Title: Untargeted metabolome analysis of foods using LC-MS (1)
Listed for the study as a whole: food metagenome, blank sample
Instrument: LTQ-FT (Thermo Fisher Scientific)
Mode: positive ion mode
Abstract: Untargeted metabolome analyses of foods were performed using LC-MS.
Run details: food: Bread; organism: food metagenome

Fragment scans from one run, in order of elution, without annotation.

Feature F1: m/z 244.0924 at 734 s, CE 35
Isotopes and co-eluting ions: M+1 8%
<peaks>
(111.9225 | 100)
</peaks>

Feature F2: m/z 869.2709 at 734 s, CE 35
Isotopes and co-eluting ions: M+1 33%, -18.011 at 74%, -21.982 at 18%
<peaks>
(365.1086 | 13)
(419.6951 | 6)
(502.3308 | 6)
(525.3189 | 7)
(527.1663 | 51)
(532.2126 | 8)
(543.1697 | 15)
(544.2285 | 18)
(545.3268 | 4)
(616.1356 | 10)
(646.4036 | 4)
(689.4302 | 12)
(705.3615 | 18)
(706.3012 | 66)
(707.3503 | 100)
(808.5679 | 5)
</peaks>

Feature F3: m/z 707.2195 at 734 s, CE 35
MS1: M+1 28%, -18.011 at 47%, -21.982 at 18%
<peaks>
(365.1170 | 100)
(366.0610 | 10)
(527.1851 | 5)
(544.5479 | 10)
(545.2222 | 28)
(546.3287 | 11)
</peaks>

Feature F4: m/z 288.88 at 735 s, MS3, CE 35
<peaks>
(82.7872 | 4)
(126.5686 | 8)
(127.2192 | 12)
(128.9735 | 3)
(134.7453 | 5)
(144.8360 | 7)
(147.1329 | 3)
(155.0182 | 7)
(162.8656 | 6)
(207.1556 | 5)
(216.7076 | 4)
(222.9399 | 28)
(229.1292 | 4)
(240.7334 | 14)
(242.9196 | 9)
(252.1666 | 8)
(253.0505 | 67)
(271.0539 | 100)
</peaks>

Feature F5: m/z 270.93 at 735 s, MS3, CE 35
<peaks>
(97.0584 | 10)
(99.0709 | 8)
(111.1417 | 4)
(122.8919 | 5)
(124.9597 | 4)
(127.0135 | 16)
(133.0656 | 4)
(144.9445 | 19)
(153.1107 | 11)
(165.0651 | 4)
(168.7746 | 9)
(177.0533 | 8)
(179.0773 | 6)
(181.0973 | 16)
(189.1252 | 14)
(192.9579 | 25)
(194.8518 | 11)
(206.9502 | 19)
(210.9018 | 8)
(215.1391 | 6)
(217.0444 | 13)
(222.9858 | 22)
(225.0572 | 12)
(235.0642 | 45)
(241.1114 | 100)
(253.0099 | 96)
</peaks>

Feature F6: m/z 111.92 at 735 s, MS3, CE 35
<peaks>
(112.1169 | 100)
</peaks>

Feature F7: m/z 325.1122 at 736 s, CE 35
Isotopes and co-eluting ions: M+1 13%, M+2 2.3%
<peaks>
(144.9151 | 5)
(162.8704 | 11)
(252.9677 | 7)
(258.1028 | 4)
(258.8341 | 11)
(271.0038 | 22)
(288.7878 | 100)
(307.0731 | 8)
</peaks>

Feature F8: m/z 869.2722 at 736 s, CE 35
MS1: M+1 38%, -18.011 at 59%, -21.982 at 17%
<peaks>
(287.3171 | 8)
(365.2996 | 21)
(383.3527 | 22)
(461.5279 | 8)
(525.2408 | 7)
(526.2257 | 8)
(527.3578 | 100)
(543.4969 | 12)
(545.1518 | 19)
(569.2364 | 4)
(655.0182 | 5)
(671.5233 | 8)
(689.4900 | 4)
(705.3157 | 54)
(706.3685 | 84)
(707.2484 | 37)
(729.6585 | 5)
(792.7923 | 7)
(808.5020 | 7)
(824.9733 | 6)
(851.3749 | 9)
</peaks>

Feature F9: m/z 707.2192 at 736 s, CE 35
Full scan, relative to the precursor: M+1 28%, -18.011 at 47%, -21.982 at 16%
<peaks>
(365.2334 | 100)
(366.1655 | 29)
(383.2526 | 12)
(527.2448 | 4)
(545.3140 | 35)
(546.2785 | 9)
(693.0467 | 8)
</peaks>

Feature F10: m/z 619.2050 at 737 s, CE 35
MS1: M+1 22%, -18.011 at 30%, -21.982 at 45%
<peaks>
(277.1568 | 54)
(365.1884 | 100)
(366.8859 | 7)
(456.3602 | 4)
(457.2894 | 7)
(600.3964 | 9)
</peaks>

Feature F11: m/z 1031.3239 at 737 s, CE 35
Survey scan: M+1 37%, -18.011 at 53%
<peaks>
(707.1767 | 23)
(724.1769 | 18)
(869.3948 | 100)
</peaks>

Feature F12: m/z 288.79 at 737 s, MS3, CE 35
<peaks>
(117.0043 | 3)
(126.8380 | 10)
(133.2552 | 7)
(145.0253 | 6)
(162.6756 | 17)
(171.0579 | 4)
(179.0140 | 8)
(190.9852 | 4)
(196.8949 | 3)
(206.9542 | 8)
(210.9524 | 22)
(222.6231 | 8)
(223.2975 | 9)
(224.8352 | 17)
(229.1384 | 13)
(235.0612 | 4)
(240.8269 | 6)
(242.9150 | 13)
(253.0315 | 86)
(259.1329 | 13)
(270.9509 | 100)
</peaks>

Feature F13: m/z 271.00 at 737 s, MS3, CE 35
<peaks>
(91.0901 | 4)
(96.9771 | 13)
(98.9608 | 7)
(108.9251 | 9)
(111.0410 | 10)
(126.8473 | 23)
(131.1210 | 6)
(135.2202 | 9)
(139.1408 | 4)
(144.9724 | 12)
(153.0335 | 11)
(164.9437 | 7)
(176.9830 | 7)
(181.0262 | 14)
(193.0580 | 19)
(205.0873 | 4)
(207.0441 | 5)
(211.1147 | 18)
(223.0611 | 10)
(225.1906 | 21)
(235.1438 | 30)
(241.1546 | 100)
(253.0409 | 91)
</peaks>

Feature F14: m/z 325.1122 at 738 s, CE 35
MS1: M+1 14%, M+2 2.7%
<peaks>
(144.9170 | 4)
(162.9325 | 9)
(252.9474 | 7)
(258.0851 | 3)
(258.9365 | 12)
(271.0283 | 22)
(288.7963 | 100)
(307.0218 | 8)
</peaks>

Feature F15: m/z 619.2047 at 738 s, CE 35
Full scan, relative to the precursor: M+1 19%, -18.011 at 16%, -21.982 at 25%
<peaks>
(277.1377 | 63)
(365.2302 | 100)
(456.1136 | 7)
(457.3145 | 4)
(528.3030 | 10)
(600.5450 | 7)
</peaks>

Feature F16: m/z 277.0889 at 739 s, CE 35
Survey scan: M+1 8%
<peaks>
(114.9833 | 10)
(184.9763 | 100)
</peaks>

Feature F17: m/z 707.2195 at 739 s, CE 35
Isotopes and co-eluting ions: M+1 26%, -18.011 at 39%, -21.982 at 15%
<peaks>
(365.1786 | 100)
(366.2734 | 22)
(527.1257 | 4)
(544.3677 | 5)
(545.2281 | 19)
</peaks>

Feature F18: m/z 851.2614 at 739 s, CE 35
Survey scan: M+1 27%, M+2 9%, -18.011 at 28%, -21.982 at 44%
<peaks>
(347.1721 | 4)
(509.2972 | 9)
(527.2829 | 24)
(671.4295 | 10)
(689.3082 | 100)
(791.3754 | 4)
</peaks>

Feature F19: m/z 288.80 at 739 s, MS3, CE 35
<peaks>
(127.0509 | 15)
(135.0444 | 4)
(136.9032 | 4)
(145.1957 | 9)
(162.9484 | 6)
(166.9759 | 8)
(177.1650 | 13)
(198.8170 | 15)
(202.9659 | 11)
(222.9467 | 19)
(241.2561 | 5)
(243.0966 | 12)
(252.9148 | 90)
(259.1707 | 6)
(261.0740 | 6)
(271.0540 | 100)
</peaks>

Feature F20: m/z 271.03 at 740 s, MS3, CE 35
<peaks>
(97.0975 | 5)
(98.9278 | 13)
(127.1238 | 15)
(135.0603 | 5)
(144.8869 | 15)
(147.1104 | 6)
(151.1435 | 17)
(153.0373 | 13)
(164.9980 | 19)
(173.3647 | 9)
(178.8544 | 4)
(180.9866 | 31)
(190.8259 | 10)
(193.0853 | 27)
(195.1006 | 6)
(203.0544 | 4)
(207.0907 | 16)
(217.0740 | 9)
(223.1364 | 12)
(224.9845 | 5)
(235.2143 | 28)
(241.0561 | 100)
(243.0920 | 9)
(252.3930 | 28)
(253.1126 | 73)
</peaks>

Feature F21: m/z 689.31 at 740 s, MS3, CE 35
<peaks>
(347.1512 | 7)
(365.1791 | 12)
(509.2929 | 18)
(527.2996 | 100)
(599.4020 | 7)
(629.3231 | 8)
</peaks>

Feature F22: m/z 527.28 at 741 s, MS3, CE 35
<peaks>
(347.0563 | 11)
(365.1863 | 100)
(437.2762 | 13)
(467.4527 | 15)
(488.5207 | 3)
</peaks>

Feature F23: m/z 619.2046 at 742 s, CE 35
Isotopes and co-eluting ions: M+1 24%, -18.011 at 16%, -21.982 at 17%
<peaks>
(277.2139 | 31)
(365.2014 | 100)
(538.6225 | 3)
</peaks>

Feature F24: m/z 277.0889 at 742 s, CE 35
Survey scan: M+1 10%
<peaks>
(114.9985 | 10)
(185.0119 | 100)
</peaks>

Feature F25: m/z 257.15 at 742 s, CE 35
<peaks>
(139.9319 | 100)
(213.0287 | 12)
</peaks>

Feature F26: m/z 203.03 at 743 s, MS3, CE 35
<peaks>
(112.8817 | 92)
(143.0119 | 100)
(185.0118 | 58)
</peaks>

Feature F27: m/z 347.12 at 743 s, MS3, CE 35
<peaks>
(166.9944 | 6)
(185.0224 | 100)
(202.8710 | 8)
(259.0950 | 12)
(266.8082 | 4)
(287.0166 | 12)
(293.2718 | 7)
(299.2379 | 4)
(317.2144 | 15)
(329.1953 | 25)
</peaks>

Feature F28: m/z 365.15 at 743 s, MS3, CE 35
<peaks>
(185.0294 | 37)
(203.0031 | 100)
(275.1447 | 19)
(305.1848 | 47)
(347.0478 | 11)
</peaks>

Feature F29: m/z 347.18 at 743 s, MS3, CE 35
<peaks>
(184.9657 | 100)
(203.0720 | 8)
(287.3365 | 8)
(316.8665 | 4)
(329.0351 | 26)
</peaks>

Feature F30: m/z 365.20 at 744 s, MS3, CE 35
<peaks>
(185.1091 | 44)
(203.0976 | 100)
(214.4007 | 4)
(274.8692 | 4)
(305.0871 | 51)
(347.1311 | 80)
</peaks>

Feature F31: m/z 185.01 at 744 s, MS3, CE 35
<peaks>
(165.6521 | 100)
(167.0513 | 39)
</peaks>

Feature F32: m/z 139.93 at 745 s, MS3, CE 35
<peaks>
(74.0182 | 4)
(95.9863 | 100)
</peaks>

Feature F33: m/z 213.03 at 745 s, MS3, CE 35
<peaks>
(139.8041 | 100)
(153.9577 | 94)
(204.2165 | 41)
</peaks>

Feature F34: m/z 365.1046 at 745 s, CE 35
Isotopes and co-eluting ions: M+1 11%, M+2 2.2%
<peaks>
(184.9861 | 24)
(202.9767 | 100)
(275.1406 | 24)
(305.0904 | 18)
(347.2082 | 44)
</peaks>

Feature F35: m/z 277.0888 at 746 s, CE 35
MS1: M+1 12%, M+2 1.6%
<peaks>
(114.9566 | 6)
(184.9719 | 100)
</peaks>

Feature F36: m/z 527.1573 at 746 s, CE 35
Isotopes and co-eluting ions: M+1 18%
<peaks>
(347.2357 | 10)
(365.2221 | 100)
(509.3479 | 5)
</peaks>

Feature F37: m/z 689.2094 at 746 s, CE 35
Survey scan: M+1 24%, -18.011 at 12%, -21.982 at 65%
<peaks>
(347.1649 | 16)
(365.2312 | 20)
(509.2806 | 21)
(527.1964 | 100)
(599.3105 | 15)
(600.3203 | 4)
(629.3295 | 9)
(671.3151 | 17)
</peaks>

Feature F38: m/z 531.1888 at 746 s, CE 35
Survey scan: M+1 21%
<peaks>
(206.1815 | 6)
(277.1412 | 100)
(366.2065 | 9)
(367.2281 | 11)
(368.1641 | 18)
(369.1625 | 3)
(413.1693 | 7)
(420.7185 | 3)
(512.1989 | 3)
(513.2261 | 5)
</peaks>

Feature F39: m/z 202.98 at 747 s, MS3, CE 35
<peaks>
(113.0131 | 88)
(143.0880 | 100)
(185.0909 | 49)
</peaks>

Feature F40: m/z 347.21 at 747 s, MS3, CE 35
<peaks>
(185.0755 | 100)
(203.0282 | 23)
(245.1352 | 21)
(259.3224 | 15)
(274.9713 | 6)
(287.0784 | 20)
(317.1351 | 38)
(329.1830 | 50)
</peaks>
